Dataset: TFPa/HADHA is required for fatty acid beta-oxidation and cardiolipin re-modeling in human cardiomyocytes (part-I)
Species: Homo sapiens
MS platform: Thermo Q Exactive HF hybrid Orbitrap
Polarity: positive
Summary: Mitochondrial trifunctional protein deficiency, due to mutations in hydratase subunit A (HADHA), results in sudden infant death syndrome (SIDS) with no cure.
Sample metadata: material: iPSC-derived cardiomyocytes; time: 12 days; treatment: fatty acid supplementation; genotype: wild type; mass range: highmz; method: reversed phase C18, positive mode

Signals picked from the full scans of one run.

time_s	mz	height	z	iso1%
346	1972.8799	5.6e4	1	75
346	1980.8717	5.4e4	1	77
346	1976.3580	4.3e4	-	-
346	1594.5884	4.2e4	-	-
346	1638.1031	1.1e5	1	111
346	1660.0827	6.6e4	1	93
346	1604.6018	4.6e4	-	-
346	1998.8673	4.2e4	-	-
346	1602.5984	4.0e4	2	129
346	1707.1563	2.8e4	-	-
347	1574.0868	1.6e5	1	94
347	1613.1695	1.3e5	-	-
347	1590.0845	7.4e4	1	92
347	1582.1215	6.1e4	1	98
347	1632.1260	4.7e4	1	100
347	1988.8736	4.6e4	1	105
347	1984.8676	4.5e4	1	73
347	1311.8359	4.4e4	1	62
347	1614.0745	4.0e4	1	121
347	1588.0474	4.0e4	-	-
347	1683.0696	4.0e4	1	72
347	1988.3760	3.9e4	-	-
347	1970.3915	3.9e4	-	-
347	1566.5992	3.7e4	-	-
347	1592.6118	3.5e4	2	178
347	1585.6129	3.4e4	-	-
347	1511.1223	3.3e4	-	-
347	1627.0968	3.2e4	-	-
347	1617.6127	3.0e4	-	-
347	1651.0873	2.8e4	-	-
347	1996.8702	2.7e4	-	-
347	1994.3741	2.7e4	2	144
347	1587.6091	2.5e4	1	125
347	1601.1100	8.3e4	1	79
347	1596.0458	7.4e4	1	128
347	1580.1239	6.7e4	-	-
347	1383.8514	5.5e4	1	81
347	1991.8839	5.1e4	1	69
347	1596.6169	3.7e4	-	-
347	1648.0407	3.3e4	-	-
347	1614.6032	3.2e4	2	154
347	1606.5985	3.1e4	-	-
347	1608.6012	3.0e4	-	-
347	1631.1011	2.9e4	-	-
347	1653.0800	2.9e4	-	-
347	1621.1692	1.5e5	-	-
347	1643.1518	9.9e4	-	-
347	1422.1287	4.9e4	-	-
347	1605.1089	4.0e4	-	-
347	1612.0540	3.6e4	1	114
347	1473.0429	3.2e4	-	-
347	1998.3663	3.0e4	-	-
347	1626.5964	2.8e4	2	154
347	1656.0253	2.8e4	1	103
347	1655.1158	2.5e4	-	-
347	1215.3368	2.5e4	-	-
347	1289.8502	4.1e4	1	65
347	1676.0701	3.4e4	-	-
347	1688.0922	2.6e4	-	-
347	1635.0332	2.5e4	-	-
348	1642.1485	1.0e5	-	-
348	1622.1636	5.7e4	-	-
348	1444.1101	4.9e4	1	88
348	1494.0193	3.3e4	-	-
348	1519.2201	3.1e4	-	-
348	1681.0526	3.0e4	1	115
348	1995.8840	2.9e4	-	-
348	1556.1422	2.0e5	1	94
348	1620.1649	1.5e5	-	-
348	1578.1263	1.2e5	1	94
348	1600.1040	9.4e4	-	-
348	1307.8185	8.1e4	1	77
348	1665.1321	7.5e4	-	-
348	1423.1312	6.6e4	1	33
348	1550.1776	6.1e4	-	-
348	1644.1426	6.0e4	-	-
348	1593.1348	5.7e4	-	-
348	1543.2247	5.0e4	-	-
348	1466.0831	4.3e4	1	87
348	1666.1152	3.9e4	-	-
348	1622.0566	3.6e4	-	-
348	1619.6070	3.5e4	-	-
348	1564.6061	2.8e4	1	91
348	1629.1024	2.5e4	-	-
348	1623.0809	4.6e4	1	82
348	1577.1133	5.8e4	-	-
348	1320.1185	2.1e5	1	86
348	1558.1319	8.6e4	-	-
348	1574.1863	4.5e4	-	-
348	1334.8388	3.5e4	-	-
348	1677.0967	2.5e4	1	76
348	1664.1288	7.4e4	-	-
348	1386.1276	3.5e4	1	72
348	1686.0978	3.4e4	1	125
348	1495.0219	3.0e4	-	-
348	1663.1040	2.9e4	-	-
349	1344.1196	7.2e4	-	-
349	1335.0975	3.7e4	-	-
349	1584.0361	3.0e4	-	-
349	1393.8574	2.6e4	1	87
